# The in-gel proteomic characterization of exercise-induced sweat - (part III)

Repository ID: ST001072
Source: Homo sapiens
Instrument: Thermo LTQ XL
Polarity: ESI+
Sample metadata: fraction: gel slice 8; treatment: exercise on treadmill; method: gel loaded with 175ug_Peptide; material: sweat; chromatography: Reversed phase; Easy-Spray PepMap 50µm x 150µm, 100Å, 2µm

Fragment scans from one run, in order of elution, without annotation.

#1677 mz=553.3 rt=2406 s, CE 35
431.0 5
438.3 5
439.1 11
440.1 5
459.0 16
460.0 6
474.3 5
507.1 6
508.3 6
509.1 21
510.0 8
511.8 5
517.1 26
518.4 9
524.4 7
525.2 5
533.0 18
534.4 38
535.1 100
536.2 45
544.1 6
553.1 7

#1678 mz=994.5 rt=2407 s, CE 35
530.3 10
724.5 10
739.5 12
852.6 10
879.3 12
880.2 24
881.5 13
918.8 11
927.0 16
949.6 14
950.6 18
956.0 10
957.9 13
958.7 25
959.5 18
963.2 12
965.2 13
966.6 43
975.8 56
976.5 100
977.4 68
979.3 15

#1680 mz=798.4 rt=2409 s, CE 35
343.4 4
597.5 4
669.4 100
682.7 5
683.8 14
700.4 6
703.9 4
726.5 4
735.4 6
739.1 6
751.8 5
753.7 8
754.6 6
761.9 11
762.7 5
770.3 28
777.9 9
779.2 16
779.9 52
780.7 27
781.5 16
782.4 4

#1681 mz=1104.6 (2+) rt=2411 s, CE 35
917.1 14
933.5 13
981.6 14
982.8 15
992.6 16
1016.9 20
1030.9 26
1039.1 44
1040.0 20
1045.4 16
1046.5 32
1047.7 63
1054.6 20
1055.2 29
1068.5 23
1079.6 14
1081.5 40
1082.3 16
1085.8 68
1086.5 67
1087.3 100
1090.2 60

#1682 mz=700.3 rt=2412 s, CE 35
565.2 9
571.4 10
586.2 12
605.9 15
606.9 16
621.6 11
638.4 10
642.8 9
654.0 8
655.9 11
656.6 22
661.9 11
664.0 28
665.2 24
666.3 18
670.4 10
679.9 15
681.1 12
681.8 58
682.5 79
683.4 100
691.1 22

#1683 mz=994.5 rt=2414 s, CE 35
745.1 6
787.6 8
858.4 6
872.9 7
879.7 17
881.6 11
889.1 6
900.1 6
927.0 14
933.9 8
936.6 7
950.6 22
955.4 9
958.1 12
958.8 20
959.6 11
961.1 10
966.0 16
966.7 17
975.5 13
976.4 100
977.4 40

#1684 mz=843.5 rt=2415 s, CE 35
387.3 37
469.2 13
597.4 16
678.3 11
696.4 69
707.9 9
720.8 23
728.4 26
729.1 27
748.7 13
749.7 15
781.2 11
784.9 8
797.2 23
799.1 12
806.8 31
807.9 24
810.7 10
822.8 23
824.7 72
825.4 100
826.4 18

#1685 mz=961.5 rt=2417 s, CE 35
572.3 29
617.5 36
684.4 16
685.3 21
702.2 50
798.4 24
838.8 17
846.7 67
866.9 15
901.3 18
920.1 23
922.5 16
924.1 16
925.0 16
928.9 28
934.7 15
935.3 15
939.0 24
942.5 87
943.3 100
944.5 61
948.9 15

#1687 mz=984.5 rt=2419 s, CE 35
457.3 66
510.1 24
544.0 28
556.3 65
657.4 49
671.4 34
675.4 27
707.4 37
784.5 24
802.7 25
812.8 46
820.4 26
847.9 22
869.8 53
927.0 49
939.4 25
940.5 74
962.8 44
963.8 31
965.8 91
966.6 100
967.6 65

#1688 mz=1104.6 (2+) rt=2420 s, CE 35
845.6 13
924.4 14
974.2 12
988.9 14
990.0 16
1010.1 12
1031.6 13
1038.9 28
1039.8 18
1046.6 16
1047.9 34
1054.6 13
1055.3 35
1072.0 13
1081.6 29
1082.5 22
1085.0 17
1085.9 43
1086.8 100
1087.6 44
1089.9 19
1456.7 13

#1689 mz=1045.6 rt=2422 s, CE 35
741.6 9
758.6 14
908.7 10
930.3 8
931.2 6
951.0 6
952.4 9
983.4 8
986.8 7
1000.2 7
1001.6 29
1008.8 7
1009.6 16
1014.1 10
1015.4 19
1017.4 8
1023.6 13
1024.7 10
1026.7 35
1027.6 100
1028.7 35
1030.0 7

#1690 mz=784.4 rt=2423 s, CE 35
556.2 28
647.9 6
662.1 6
670.0 17
690.7 8
710.7 5
718.4 5
724.7 13
737.9 8
739.5 8
740.3 9
746.3 5
748.0 19
749.1 6
752.4 10
753.9 9
756.4 6
764.0 18
765.3 18
766.2 100
767.7 7
774.5 6

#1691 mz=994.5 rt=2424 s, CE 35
530.5 8
840.3 8
879.4 7
881.4 9
890.5 6
901.0 6
927.0 11
932.6 13
935.8 6
941.3 6
950.5 16
951.6 10
957.9 16
958.6 27
959.6 14
966.6 26
972.4 9
973.5 8
975.3 28
976.4 100
977.6 50
979.2 7

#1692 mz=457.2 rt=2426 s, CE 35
187.2 6
215.1 6
310.2 4
343.1 4
344.2 11
357.2 5
362.9 8
369.1 4
381.2 3
385.1 4
398.9 5
411.4 5
413.0 12
414.0 7
416.0 5
421.0 10
428.5 4
429.3 12
437.1 9
438.3 14
439.1 100
440.2 14

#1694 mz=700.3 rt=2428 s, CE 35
553.4 7
565.2 10
578.0 7
585.9 14
603.6 9
607.2 8
638.7 7
640.5 10
641.5 8
654.1 8
655.2 7
656.2 17
657.1 8
663.9 14
664.8 8
665.4 10
666.3 7
678.2 12
680.2 9
681.2 8
682.0 100
683.3 76

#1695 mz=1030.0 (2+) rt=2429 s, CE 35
546.4 12
830.3 12
915.6 16
925.2 25
928.4 100
929.5 36
943.4 15
983.8 12
985.6 18
986.7 27
994.4 20
1011.0 18
1011.7 34
1012.4 89
1013.5 14
1113.4 22
1116.6 58
1117.6 30
1131.5 13
1229.5 17
1401.6 26
1815.8 16

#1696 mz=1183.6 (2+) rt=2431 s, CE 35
612.2 12
740.5 20
938.5 15
939.4 11
940.5 16
1040.4 100
1070.7 13
1096.7 12
1109.5 13
1121.8 13
1139.7 9
1152.7 13
1154.5 11
1161.2 12
1161.8 9
1164.7 25
1165.7 58
1166.7 32
1339.8 70
1340.8 26
1467.9 11
1468.9 11

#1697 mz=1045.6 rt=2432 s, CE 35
521.0 6
740.7 4
741.6 7
758.5 14
827.6 4
828.5 5
845.6 10
930.7 5
932.6 6
983.7 5
997.6 9
998.6 4
1001.7 33
1009.2 8
1010.1 5
1010.8 8
1011.9 8
1015.6 40
1017.8 5
1026.7 9
1027.5 100
1028.5 37

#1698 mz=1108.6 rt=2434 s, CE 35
465.3 18
627.3 27
644.3 71
758.6 12
763.5 31
781.2 16
823.4 17
829.5 32
882.3 42
932.5 25
937.6 21
944.0 24
954.0 12
960.8 19
993.9 25
1045.6 36
1046.7 12
1073.6 18
1080.6 22
1089.9 39
1090.7 86
1091.7 100

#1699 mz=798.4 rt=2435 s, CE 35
669.4 100
676.1 7
678.1 7
683.7 17
685.1 9
700.5 7
704.3 7
726.6 7
735.3 6
739.2 6
751.9 8
752.8 6
753.8 9
754.7 7
761.7 15
762.6 9
769.5 6
770.6 29
778.1 7
779.7 73
780.5 52
781.5 23

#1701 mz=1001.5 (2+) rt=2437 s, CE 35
700.4 92
701.4 23
702.3 10
758.5 28
773.0 11
829.6 54
830.3 38
845.5 27
932.6 67
933.5 23
935.5 12
944.3 100
945.2 10
983.5 23
984.5 34
1045.7 59
1046.7 26
1070.6 20
1187.8 55
1188.8 25
1300.7 15
1301.8 14

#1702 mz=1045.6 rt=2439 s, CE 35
391.0 5
408.0 4
489.4 4
521.2 9
634.5 4
652.3 5
698.5 4
741.4 10
758.6 19
827.4 5
828.5 4
845.5 9
914.6 4
983.6 7
997.6 9
1001.5 30
1009.7 12
1010.7 7
1015.8 28
1027.0 15
1027.7 100
1028.6 42

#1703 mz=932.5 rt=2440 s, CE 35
391.1 6
497.3 6
521.3 11
539.4 6
573.2 6
590.3 6
698.4 9
741.5 15
758.5 19
817.9 6
827.5 7
870.5 6
884.5 15
885.6 9
888.5 36
896.7 13
897.6 16
898.6 6
902.5 51
914.0 33
914.6 100
915.6 39

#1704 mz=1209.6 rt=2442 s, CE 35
701.4 3
710.4 3
727.4 3
745.3 6
937.6 5
1078.6 3
1096.7 5
1108.7 8
1146.2 2
1147.6 9
1148.6 8
1163.6 4
1164.7 9
1165.6 60
1173.6 11
1174.6 16
1175.8 3
1177.0 3
1181.6 21
1191.0 24
1191.7 100
1192.7 43

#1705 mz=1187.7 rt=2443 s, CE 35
758.4 9
812.5 10
845.5 7
926.6 12
932.6 6
1013.6 8
1031.6 25
1109.7 9
1114.3 8
1125.6 10
1126.9 9
1127.8 33
1134.7 9
1143.1 12
1143.7 44
1151.9 15
1152.6 11
1153.6 8
1157.7 38
1169.0 22
1169.7 100
1170.7 59

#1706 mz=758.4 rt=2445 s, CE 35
359.3 5
479.4 6
480.1 8
489.5 6
566.2 7
567.3 6
644.0 8
663.4 5
680.5 6
696.3 7
697.4 6
698.4 15
713.8 8
714.6 18
721.9 9
722.6 8
723.5 12
724.5 6
736.6 6
739.0 5
740.3 100
741.5 56

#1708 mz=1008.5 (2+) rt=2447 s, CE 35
601.6 18
758.5 42
780.4 24
836.5 71
837.2 60
845.5 34
932.5 86
933.6 32
942.4 27
951.2 100
951.9 70
971.5 64
972.5 25
991.4 29
1045.6 73
1046.6 27
1084.7 31
1085.6 17
1171.7 16
1201.7 76
1202.8 30
1314.8 26

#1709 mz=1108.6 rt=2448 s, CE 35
437.3 10
465.1 23
610.3 12
627.3 27
644.3 80
763.4 28
781.4 12
795.3 9
823.5 20
829.5 15
882.6 27
932.5 10
937.4 20
960.7 15
994.6 16
1045.7 14
1063.5 10
1073.4 24
1080.6 22
1089.7 27
1090.6 62
1091.6 100

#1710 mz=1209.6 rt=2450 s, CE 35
701.3 3
728.4 3
745.3 4
840.4 3
1054.6 3
1078.5 5
1108.4 8
1146.5 3
1147.6 6
1148.6 7
1164.6 5
1165.6 50
1172.6 4
1173.6 13
1174.5 16
1177.0 4
1177.9 4
1181.7 17
1188.0 3
1191.0 29
1191.7 100
1192.7 35

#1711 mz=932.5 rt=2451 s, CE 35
503.5 6
521.3 6
698.5 7
723.5 5
741.4 18
758.5 18
796.0 6
817.4 6
818.4 6
870.6 12
884.6 16
885.6 6
888.4 28
895.7 11
896.6 14
897.4 11
898.2 6
902.0 8
902.7 36
913.8 39
914.5 100
915.4 43
